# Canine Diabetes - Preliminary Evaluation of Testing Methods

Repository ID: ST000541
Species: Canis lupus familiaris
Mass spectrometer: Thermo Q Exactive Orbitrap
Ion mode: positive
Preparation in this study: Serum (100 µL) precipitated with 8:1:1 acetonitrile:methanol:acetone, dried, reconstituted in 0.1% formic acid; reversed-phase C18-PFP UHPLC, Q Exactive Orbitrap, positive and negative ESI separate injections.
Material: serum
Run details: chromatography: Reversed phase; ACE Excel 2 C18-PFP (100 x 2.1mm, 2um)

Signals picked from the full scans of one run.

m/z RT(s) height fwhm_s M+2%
480.156 889 8.0e5 2 25
336.310 889 5.4e5 3 -
223.062 889 2.4e5 3 13
190.071 889 2.4e5 3 -
485.111 889 9.3e5 2 29
445.119 889 7.9e5 2 26
286.309 889 3.7e5 4 -
70.991 889 1.7e5 1 -
81.520 890 5.8e5 1 -
394.351 891 1.1e6 6 4
399.307 891 5.5e5 6 -
377.325 891 3.7e5 5 -
81.520 891 5.6e5 1 -
103.050 892 2.7e5 210 -
70.991 893 1.8e5 3 -
333.298 895 3.8e5 8 -
110.990 895 2.8e5 3 -
275.257 895 2.4e5 3 -
297.240 895 2.4e5 3 -
81.045 895 1.9e5 18 -
351.328 895 1.9e5 10 -
70.991 895 1.9e5 2 -
71.085 895 2.6e5 1 -
84.057 895 2.0e5 1 -
92.503 895 3.1e5 4 -
110.023 896 3.7e5 3 -
111.051 896 3.0e5 18 -
355.280 896 5.9e5 9 -
81.520 896 4.1e5 1 -
304.298 896 3.0e5 3 -
111.038 896 9.3e5 7 -
89.008 896 5.7e5 3 -
71.085 896 3.8e5 1 -
89.507 896 9.6e5 3 -
350.325 896 8.5e5 8 -
120.025 897 9.3e5 6 -
121.023 897 5.2e5 5 -
71.085 897 3.6e5 1 -
84.057 897 2.5e5 3 -
574.575 897 2.2e5 3 -
